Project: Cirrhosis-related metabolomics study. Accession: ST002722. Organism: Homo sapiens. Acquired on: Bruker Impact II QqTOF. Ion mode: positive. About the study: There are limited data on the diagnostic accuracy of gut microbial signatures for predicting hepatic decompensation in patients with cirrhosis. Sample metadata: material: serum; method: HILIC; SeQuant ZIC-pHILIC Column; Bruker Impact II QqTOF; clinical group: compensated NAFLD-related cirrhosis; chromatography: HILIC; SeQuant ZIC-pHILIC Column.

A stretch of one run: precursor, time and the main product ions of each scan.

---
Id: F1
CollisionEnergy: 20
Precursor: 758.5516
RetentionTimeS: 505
mz_array: [184.0738,185.0760]
intensity_array: [100,9]

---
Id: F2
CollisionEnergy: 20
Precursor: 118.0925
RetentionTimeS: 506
mz_array: [72.0806]
intensity_array: [100]

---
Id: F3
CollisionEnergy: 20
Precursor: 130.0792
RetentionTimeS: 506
mz_array: [69.0574,84.0808,85.0844]
intensity_array: [3,100,7]

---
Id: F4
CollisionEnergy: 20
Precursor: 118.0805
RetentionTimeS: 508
mz_array: [72.0805]
intensity_array: [100]

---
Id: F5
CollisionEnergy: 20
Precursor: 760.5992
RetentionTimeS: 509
mz_array: [184.0732,185.0750,758.5680]
intensity_array: [100,9,92]

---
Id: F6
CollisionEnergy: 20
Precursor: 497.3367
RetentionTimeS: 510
mz_array: [104.1071,105.1111,184.0736,185.0763,258.1103,478.3305]
intensity_array: [86,6,100,6,6,10]

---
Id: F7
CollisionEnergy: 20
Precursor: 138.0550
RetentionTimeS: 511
mz_array: [92.0485,138.0555]
intensity_array: [25,100]

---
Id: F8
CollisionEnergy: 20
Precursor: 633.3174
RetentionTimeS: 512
mz_array: [633.3026]
intensity_array: [100]

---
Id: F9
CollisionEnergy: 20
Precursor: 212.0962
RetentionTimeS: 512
mz_array: [212.0938]
intensity_array: [100]

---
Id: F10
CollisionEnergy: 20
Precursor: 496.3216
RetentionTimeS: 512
mz_array: [104.1071,184.0734,478.3308]
intensity_array: [75,100,7]

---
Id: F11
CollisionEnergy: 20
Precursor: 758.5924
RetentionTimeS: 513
mz_array: [184.0736]
intensity_array: [100]

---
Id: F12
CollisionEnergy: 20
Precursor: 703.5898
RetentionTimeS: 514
mz_array: [184.0738,701.5534]
intensity_array: [100,9]

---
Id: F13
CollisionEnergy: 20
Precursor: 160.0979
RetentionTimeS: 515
mz_array: [114.1286]
intensity_array: [100]

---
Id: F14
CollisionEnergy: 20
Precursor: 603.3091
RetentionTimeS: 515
mz_array: [427.2606]
intensity_array: [100]

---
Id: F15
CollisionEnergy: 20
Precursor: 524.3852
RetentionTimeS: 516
mz_array: [104.1070,184.0738,522.3566]
intensity_array: [100,85,78]

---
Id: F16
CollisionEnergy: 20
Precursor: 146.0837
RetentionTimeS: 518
mz_array: [82.0652,100.0754,146.0824]
intensity_array: [54,100,34]

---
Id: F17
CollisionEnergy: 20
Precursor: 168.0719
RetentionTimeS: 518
mz_array: [168.0693]
intensity_array: [100]

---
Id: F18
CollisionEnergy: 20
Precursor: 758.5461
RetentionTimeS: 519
mz_array: [184.0738,756.5614]
intensity_array: [100,6]

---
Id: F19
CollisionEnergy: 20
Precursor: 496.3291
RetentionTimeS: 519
mz_array: [104.1074,184.0739,185.0748,478.3310]
intensity_array: [98,100,9,10]

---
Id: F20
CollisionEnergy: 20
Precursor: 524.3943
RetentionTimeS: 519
mz_array: [104.1067,184.0734,522.3547]
intensity_array: [80,100,53]

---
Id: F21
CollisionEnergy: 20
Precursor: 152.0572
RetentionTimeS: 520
mz_array: [135.0304,152.0572]
intensity_array: [63,100]

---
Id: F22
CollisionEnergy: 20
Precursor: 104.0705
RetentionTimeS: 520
mz_array: [104.0713]
intensity_array: [100]

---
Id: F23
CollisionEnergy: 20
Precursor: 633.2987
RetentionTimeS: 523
mz_array: [301.0349,457.2729,633.3011]
intensity_array: [6,10,100]

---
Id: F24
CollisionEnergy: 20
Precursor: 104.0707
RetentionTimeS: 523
mz_array: [104.0708]
intensity_array: [100]

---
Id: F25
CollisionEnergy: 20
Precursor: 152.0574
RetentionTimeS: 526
mz_array: [135.0304,152.0573]
intensity_array: [48,100]

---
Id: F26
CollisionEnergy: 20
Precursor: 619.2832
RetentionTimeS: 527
mz_array: [443.2554,617.3114,619.2891]
intensity_array: [23,39,100]

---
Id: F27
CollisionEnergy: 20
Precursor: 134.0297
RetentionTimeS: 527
mz_array: [88.0216]
intensity_array: [100]

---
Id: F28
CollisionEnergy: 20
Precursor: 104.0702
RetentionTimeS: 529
mz_array: [104.0706]
intensity_array: [100]

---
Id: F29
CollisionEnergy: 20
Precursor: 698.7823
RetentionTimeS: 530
mz_array: [184.0736]
intensity_array: [100]

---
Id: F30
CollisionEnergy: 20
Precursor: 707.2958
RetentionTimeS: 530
mz_array: [120.0811,177.0871,184.0739,698.7861,699.2857,704.5774,705.5788]
intensity_array: [21,28,100,27,24,50,27]

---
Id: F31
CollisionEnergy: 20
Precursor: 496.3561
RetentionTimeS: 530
mz_array: [86.0961,104.1070,184.0737,478.3257]
intensity_array: [8,100,98,10]

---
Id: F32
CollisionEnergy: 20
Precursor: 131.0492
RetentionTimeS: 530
mz_array: [103.0544]
intensity_array: [100]

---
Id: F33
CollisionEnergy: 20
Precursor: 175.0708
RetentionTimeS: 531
mz_array: [84.0444]
intensity_array: [100]

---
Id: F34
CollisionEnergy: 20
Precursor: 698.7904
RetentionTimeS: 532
mz_array: [177.0859,184.0740]
intensity_array: [14,100]

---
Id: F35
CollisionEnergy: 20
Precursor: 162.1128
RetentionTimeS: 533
mz_array: [103.0538,120.0811,162.1123]
intensity_array: [30,100,31]

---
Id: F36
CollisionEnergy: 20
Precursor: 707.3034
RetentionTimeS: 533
mz_array: [120.0813,177.0869,184.0742,185.0759,324.1526,698.7872,699.2896,699.7920,704.5783,705.5916]
intensity_array: [31,44,100,19,20,95,49,30,52,31]

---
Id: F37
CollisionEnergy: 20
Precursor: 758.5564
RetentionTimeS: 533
mz_array: [184.0734,185.0758,756.5522]
intensity_array: [100,6,4]

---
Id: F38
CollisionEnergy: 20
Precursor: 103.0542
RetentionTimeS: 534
mz_array: [103.0541]
intensity_array: [100]

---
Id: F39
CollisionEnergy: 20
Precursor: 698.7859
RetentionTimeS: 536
mz_array: [120.0833,177.0857,184.0735,698.7815]
intensity_array: [11,17,100,14]

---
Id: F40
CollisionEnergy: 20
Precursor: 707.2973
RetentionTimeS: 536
mz_array: [72.0812,120.0810,177.0872,184.0741,235.1072,324.1534,497.2021,611.2456,654.2650,690.2808,698.7891,699.2892,699.7906,700.2890,704.5765,705.5778]
intensity_array: [9,50,67,59,9,27,8,10,14,8,100,81,37,11,34,16]
